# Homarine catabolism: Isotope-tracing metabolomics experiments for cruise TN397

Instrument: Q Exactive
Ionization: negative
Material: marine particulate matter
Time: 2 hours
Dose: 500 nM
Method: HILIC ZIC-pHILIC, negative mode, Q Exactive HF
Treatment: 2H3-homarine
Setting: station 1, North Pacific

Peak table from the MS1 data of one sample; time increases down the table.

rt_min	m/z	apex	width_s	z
4.69	188.0574	1.5e5	12	-
4.69	117.0197	1.4e5	7	-
4.69	123.0303	1.3e5	7	-
4.69	228.0891	1.3e5	16	-
4.69	158.0717	1.3e5	36	-
4.69	211.0736	1.1e5	14	-
4.69	134.0589	1.1e5	15	-
4.69	119.0479	1.1e5	7	-
4.69	84.0444	1.1e5	19	-
4.69	115.0503	1.0e5	9	-
4.69	193.0728	1.0e5	23	-
4.69	150.0301	1.0e5	8	-
4.69	125.0711	9.9e4	17	-
4.69	176.0824	9.7e4	25	-
4.69	243.1000	9.2e4	16	-
4.69	96.9590	8.4e4	11	-
4.69	165.0409	8.3e4	18	-
4.69	192.0888	8.0e4	13	-
4.69	223.0736	8.0e4	16	-
4.69	200.0574	7.9e4	15	-
4.71	115.0139	3.7e4	9	-
4.72	293.1764	5.2e4	11	-
4.74	139.9373	7.0e4	5	-
4.74	137.0541	5.4e4	6	-
4.75	151.0506	6.4e4	29	-
4.75	176.0460	6.1e4	13	-
4.75	180.0774	4.4e4	11	-
4.77	134.0461	1.6e5	4	-
4.77	176.0936	8.4e4	14	-
4.77	336.3279	6.0e4	20	-
4.79	79.0290	1.1e5	23	-
4.79	61.0272	1.1e5	13	-
4.79	61.0362	1.0e5	19	-
4.79	241.0845	3.7e4	9	-
4.82	189.0778	2.5e5	12	-
4.82	146.0545	1.0e5	9	-
4.82	146.0464	9.6e4	23	-
4.82	158.0354	8.3e4	5	-
4.82	164.0571	8.3e4	23	-
4.82	83.0433	8.1e4	28	-
4.82	189.0891	7.7e4	8	-
4.82	242.1048	6.6e4	8	-
4.82	137.0711	5.2e4	9	-
4.82	231.1002	4.9e4	5	-
4.82	178.0811	4.9e4	8	-
4.82	217.0843	4.6e4	8	-
4.82	114.0550	4.3e4	8	-
4.83	135.0668	3.6e5	8	-
4.83	144.0559	3.6e5	12	-
4.83	146.0715	3.4e5	43	-
4.83	202.0731	2.6e5	4	-
4.83	162.0778	2.5e5	13	-
4.83	160.0622	2.4e5	8	-
4.83	123.0667	2.2e5	20	-
4.83	184.0624	2.1e5	11	-
4.83	216.0890	1.8e5	12	-
4.83	146.0352	1.8e5	13	-
4.83	120.0194	1.7e5	8	-
4.83	185.0828	1.6e5	12	-
4.83	179.0569	1.6e5	4	-
4.83	191.0934	1.5e5	15	-
4.83	117.0197	1.4e5	12	-
4.83	147.0305	1.3e5	7	-
4.83	183.0672	1.3e5	9	-
4.83	203.0935	1.3e5	9	-
4.83	201.0891	1.2e5	7	-
4.83	178.0617	1.2e5	20	-
4.83	122.0544	1.0e5	15	-
4.83	126.0664	1.0e5	8	-
4.83	96.0444	9.5e4	37	-
4.83	218.1048	9.1e4	25	-
4.83	159.0305	8.2e4	30	-
4.83	99.0553	7.9e4	14	-
4.83	97.0509	7.7e4	8	-
4.83	215.0936	7.7e4	8	-
4.83	257.1160	7.7e4	8	-
4.83	108.0323	7.5e4	18	-
4.83	229.0845	5.3e4	11	-
4.83	164.0652	5.0e4	8	-
4.83	158.0545	4.6e4	5	-
4.88	134.0462	3.2e5	6	-
4.88	157.0117	5.2e4	20	-
4.88	221.1548	5.0e4	5	-
4.90	142.0402	1.2e5	30	-
4.90	112.0142	5.1e4	10	-
4.90	227.2015	4.7e4	4	-
4.91	239.1401	5.8e4	19	-
4.91	116.9335	4.8e4	9	-
4.93	139.9373	5.8e4	41	-
4.93	96.9590	5.5e4	9	-
4.93	222.9700	4.9e4	18	-
4.94	114.9352	9.9e4	41	-
4.94	95.9750	8.9e4	32	-
4.94	199.1701	7.0e4	4	-
4.96	214.0814	1.0e5	8	-
5.00	61.0360	9.0e4	18	-
5.00	109.9410	6.3e4	53	-
5.00	82.9598	5.7e4	18	-
5.02	189.0891	8.4e4	7	-
5.02	237.0891	6.4e4	9	-
5.02	100.0030	5.9e4	14	-
5.03	61.0174	2.5e5	5	-
5.05	200.0574	5.4e4	13	-
5.08	61.0050	7.4e4	13	-
5.08	160.0702	3.9e4	5	-
5.09	61.0272	1.1e5	25	-
5.09	116.0343	7.1e4	7	-
5.09	132.0194	6.7e4	7	-
5.09	164.0572	6.2e4	17	-
5.09	179.0934	5.7e4	8	-
5.13	249.0983	5.2e4	9	-
5.13	199.0620	4.6e4	13	-
5.13	119.0435	4.1e4	9	-
5.13	105.0322	3.8e4	10	-
5.14	164.0711	9.9e4	14	-
5.16	221.1547	4.0e4	10	-
5.17	176.0573	9.3e4	18	-
5.17	239.1401	7.9e4	18	-
5.17	103.0291	7.2e4	6	-
5.17	182.0468	6.4e4	5	-
5.17	114.0550	4.5e4	16	-
5.17	224.0942	4.1e4	11	-
5.17	135.0497	4.1e4	7	-
5.20	125.0347	4.2e5	4	-
5.20	121.0398	4.0e5	10	-
5.20	113.0346	3.7e5	6	-
5.20	98.0349	3.5e5	5	-
5.20	94.0287	3.3e5	5	-
5.20	112.0506	3.1e5	4	-
5.20	94.0036	2.1e5	5	-
5.20	140.0457	2.0e5	4	-
5.20	127.0503	2.0e5	18	-
5.20	96.0080	1.9e5	4	-
5.20	164.0458	1.8e5	9	-
5.20	166.0616	1.6e5	20	-
5.20	179.0569	1.5e5	6	-
5.20	139.0504	1.5e5	9	-
5.20	151.0506	1.3e5	8	-
5.20	150.0301	1.3e5	17	-
5.20	193.0728	1.3e5	8	-
5.20	126.0664	1.2e5	4	-
5.20	191.0571	1.2e5	16	-
5.20	139.0617	1.1e5	9	-
5.20	154.0615	1.1e5	6	-
5.20	93.0195	1.1e5	16	-
5.20	100.0030	9.5e4	11	-
5.20	187.0733	9.4e4	25	-
5.20	110.0713	9.1e4	10	-
5.20	178.0729	8.8e4	19	-
5.20	180.0775	8.8e4	5	-
5.20	87.0189	8.1e4	27	-
5.20	128.0344	8.0e4	16	-
5.20	129.0297	7.9e4	11	-
5.20	123.0303	7.8e4	18	-
5.20	148.0701	7.6e4	9	-
5.20	135.0191	7.6e4	10	-
5.20	227.1050	7.4e4	12	-
5.20	192.0888	7.4e4	6	-
5.20	137.0711	6.7e4	16	-
5.20	164.0652	6.6e4	15	-
5.20	132.0387	6.0e4	10	-
5.20	152.0822	5.6e4	7	-
5.20	205.0729	5.4e4	21	-
5.20	141.0661	5.0e4	15	-
5.20	255.1003	4.9e4	9	-
5.20	151.0699	4.9e4	12	-
5.22	215.1048	5.7e4	22	-
5.23	91.0389	6.6e4	23	-
5.23	239.1130	4.7e4	30	-
5.25	61.0431	5.1e4	7	-
5.25	248.9011	4.5e4	5	-
5.25	77.9685	4.3e4	10	-
5.26	101.0597	2.6e5	161	-
5.26	129.0548	6.8e4	41	-
5.26	151.0392	5.4e4	18	-
5.28	158.0352	5.9e4	28	-
5.28	223.0738	5.3e4	6	-
5.28	108.0323	4.9e4	4	-
5.29	116.9275	2.6e5	54	-
5.35	93.0003	4.0e5	14	-
5.35	61.0034	1.2e5	19	-
5.35	239.1058	9.2e4	48	-
5.35	200.0574	6.1e4	8	-
5.35	122.0544	4.5e4	6	-
5.35	129.0296	4.5e4	7	-
5.37	134.0463	3.8e5	7	-
5.37	172.0704	4.1e4	16	-
5.37	292.1923	3.9e4	7	-
5.37	215.0097	3.9e4	7	-
5.38	90.0267	1.4e5	17	-
5.40	108.0323	4.0e4	9	-
5.41	213.0892	1.1e5	17	-
5.41	223.0737	5.4e4	10	-
5.41	114.0550	5.1e4	9	-
5.43	101.0346	1.1e5	10	-
5.43	68.0243	9.2e4	20	-
5.43	237.0893	7.6e4	50	-
5.43	126.0663	6.6e4	19	-
5.43	158.0545	6.2e4	14	-
5.43	164.0572	6.1e4	18	-
5.43	197.0830	5.5e4	7	-
5.43	115.0139	4.6e4	13	-
5.45	207.0660	8.0e4	28	-
5.45	119.0435	4.9e4	19	-
5.45	116.9334	4.8e4	14	-
5.45	78.9178	4.2e4	19	-
5.46	61.0269	9.5e4	12	-
5.46	157.0115	4.7e4	5	-
5.48	205.0729	9.9e4	6	-
5.48	152.0823	5.6e4	16	-
5.48	185.0462	5.3e4	7	-
5.48	177.0412	5.3e4	8	-
5.48	131.0605	4.8e4	10	-
5.48	107.0604	4.8e4	9	-
5.48	240.1001	4.5e4	6	-
5.48	215.0684	4.4e4	8	-
5.51	134.0462	2.1e5	4	-
5.51	114.9352	9.2e4	25	-
5.51	154.9467	7.2e4	41	-
5.51	224.0942	5.3e4	7	-
5.51	194.9056	4.8e4	11	-
5.52	156.0560	1.2e5	23	-
5.52	61.0047	1.2e5	6	-
5.52	171.1384	7.9e4	52	-
5.52	226.9570	5.7e4	5	-
5.54	133.0398	2.3e5	29	-
5.54	243.1000	8.9e4	59	-
5.54	178.0729	8.7e4	14	-
5.54	229.0844	8.5e4	15	-
5.54	228.0890	8.4e4	6	-
5.54	170.0467	8.2e4	27	-
5.54	132.0388	7.6e4	15	-
5.54	99.0552	6.8e4	12	-
5.54	149.0713	5.9e4	9	-
5.55	137.9397	3.3e5	222	-
5.57	61.1149	2.1e5	18	-
5.57	122.0544	7.5e4	19	-
5.58	108.0193	3.7e5	23	-
5.58	66.0166	5.6e4	16	-
5.58	116.0343	5.4e4	14	-
5.58	85.0032	5.3e4	13	-
5.58	83.0321	4.3e4	13	-
5.60	108.0446	7.6e4	50	-
5.62	214.0802	1.1e5	17	-
5.62	199.1700	6.0e4	42	-
5.62	239.1129	5.1e4	39	-
5.63	241.0844	5.0e4	9	-
5.63	91.0390	4.6e4	14	-
5.65	61.0175	3.5e5	7	-
5.65	227.1049	6.7e4	30	-
5.65	137.0541	5.5e4	19	-
5.65	151.0699	4.8e4	23	-
5.65	97.0508	4.7e4	14	-
5.66	135.0555	2.0e5	24	-
5.66	211.0735	8.0e4	29	-
5.66	82.9598	5.6e4	21	-
5.66	222.9701	3.7e4	6	-
5.68	134.0715	3.4e5	22	-
5.68	189.0777	2.8e5	37	-
5.68	92.0324	2.0e5	29	-
5.68	119.0353	1.1e5	37	-
5.68	61.0271	1.1e5	31	-
5.68	189.0889	8.6e4	15	-
5.68	159.0305	8.1e4	33	-
5.68	164.0652	8.1e4	23	-
5.68	123.0302	7.9e4	11	-
5.68	152.0822	7.5e4	19	-
5.68	158.0353	6.4e4	17	-
5.68	61.0099	5.4e4	11	-
5.68	252.1003	4.6e4	8	-
5.71	158.0545	5.6e4	12	-
5.72	98.0349	2.5e5	10	-
5.72	135.0303	2.0e5	13	-
5.72	213.0891	1.8e5	37	-
5.72	138.0300	1.7e5	19	-
5.72	151.0617	1.7e5	17	-
5.72	117.0198	1.6e5	16	-
5.72	80.0243	1.5e5	6	-
5.72	146.0464	1.1e5	24	-
5.72	110.0713	1.0e5	22	-
5.72	132.0387	7.3e4	8	-
5.72	119.0479	6.2e4	29	-
5.72	137.0711	5.5e4	15	-
5.72	176.0458	4.7e4	8	-
5.72	240.1002	4.5e4	5	-
5.72	88.0393	4.4e4	11	-
5.74	108.0193	4.1e5	11	-
5.74	89.0134	2.8e5	63	-
5.74	146.0351	2.0e5	17	-
5.74	176.0572	9.0e4	15	-
5.74	200.0574	6.3e4	21	-
5.74	132.0194	5.5e4	29	-
5.75	84.0192	3.1e5	11	-
5.75	94.0400	2.3e5	11	-
5.75	112.0506	2.1e5	9	-
5.75	137.0460	1.3e5	20	-
5.75	178.0616	1.1e5	19	-
5.75	230.1048	8.8e4	52	-
5.75	87.0188	8.5e4	15	-
5.75	79.9562	8.2e4	40	-
5.75	107.0604	8.1e4	14	-
5.75	96.0192	7.8e4	22	-
5.75	141.0661	7.7e4	24	-
5.75	191.0570	7.6e4	12	-
5.75	164.0572	6.8e4	12	-
5.75	217.0842	6.7e4	20	-
5.75	106.0196	6.5e4	12	-
5.75	165.0410	5.6e4	18	-
5.75	97.0033	5.4e4	22	-
5.75	153.0775	5.0e4	19	-
5.75	224.0941	4.2e4	10	-
5.78	61.0019	1.3e5	8	-
5.78	85.0396	1.2e5	12	-
5.78	126.0299	1.2e5	12	-
5.78	172.0704	5.0e4	11	-
5.80	140.0457	1.8e5	14	-
5.80	166.0616	1.3e5	41	-
5.80	229.0843	1.0e5	11	-
5.80	293.1764	7.7e4	84	-
5.80	99.0553	7.6e4	13	-
5.80	85.0032	6.8e4	9	-
5.80	173.0575	6.6e4	10	-
5.80	105.9824	6.6e4	22	-
5.80	248.7663	6.5e4	10	-
5.80	177.0411	6.2e4	11	-
5.80	179.0933	5.8e4	11	-
5.80	181.0726	5.4e4	10	-
5.80	249.1780	5.4e4	12	-
5.80	135.0192	4.6e4	6	-
5.80	123.0383	4.4e4	9	-
5.80	124.0332	3.8e4	12	-
5.81	239.1401	8.1e4	60	-
5.81	194.9056	5.8e4	7	-
5.83	115.0292	9.9e4	30	-
5.83	106.0968	6.2e4	13	-
5.83	214.1096	5.8e4	7	-
5.83	139.9372	5.0e4	14	-
5.83	187.0982	3.9e4	5	-
5.84	61.1149	2.6e5	14	-
5.84	61.0361	1.1e5	43	-
5.84	155.0356	1.1e5	23	-
5.84	115.0139	4.5e4	6	-
5.86	212.2359	4.4e4	10	-
5.86	74.9927	4.4e4	10	-
5.87	154.0866	9.7e4	94	-
5.89	76.0028	1.8e5	5	-
5.89	135.9701	9.2e4	18	-
5.94	77.9685	5.9e4	8	-
5.97	137.0711	6.0e4	7	-
5.97	129.0548	5.2e4	7	-
5.97	93.0002	4.9e4	37	-
5.97	255.1002	4.8e4	7	-
5.97	129.0448	4.5e4	7	-
5.98	132.0194	5.0e4	9	-
6.00	149.0460	4.4e5	10	-
6.00	173.0826	4.0e5	7	-
6.00	84.0192	3.5e5	6	-
6.00	148.0620	2.9e5	6	-
6.00	190.0730	2.8e5	7	-
6.00	202.0731	2.8e5	5	-
6.00	198.0782	2.6e5	14	-
6.00	160.0621	2.6e5	7	-
6.00	108.0386	2.3e5	6	-
6.00	160.0509	2.3e5	5	-
6.00	165.0775	2.2e5	9	-
6.00	161.0461	2.2e5	5	-
6.00	187.0620	2.0e5	9	-
6.00	164.0823	2.0e5	9	-
6.00	204.0888	1.9e5	5	-
6.00	112.0396	1.8e5	5	-
6.00	179.0569	1.7e5	4	-
6.00	188.0935	1.7e5	10	-
6.00	225.0892	1.7e5	16	-
6.00	100.0393	1.6e5	7	-
6.00	193.0728	1.6e5	5	-
6.00	122.0714	1.4e5	6	-
6.00	126.0663	1.3e5	5	-
6.00	201.0890	1.3e5	7	-
6.00	154.0614	1.3e5	5	-
6.00	228.0889	1.2e5	4	-
6.00	230.1047	1.1e5	10	-
6.00	239.1060	1.1e5	10	-
6.00	187.0733	1.1e5	14	-
6.00	191.0570	1.1e5	5	-
6.00	199.0734	1.1e5	9	-
6.00	126.0300	1.0e5	6	-
6.00	223.0736	9.5e4	9	-
6.00	164.0652	9.5e4	7	-
6.00	141.0661	9.5e4	8	-
6.00	180.0774	9.4e4	5	-
6.00	211.0735	8.8e4	25	-
6.00	135.0384	8.7e4	6	-
6.00	241.0845	8.3e4	8	-
6.00	176.0936	7.7e4	68	-
6.00	114.0550	7.4e4	42	-
6.00	93.0196	7.2e4	8	-
6.00	157.0115	6.9e4	12	-
6.00	221.1546	6.3e4	24	-
6.00	189.0889	6.0e4	22	-
6.00	123.9878	5.7e4	11	-
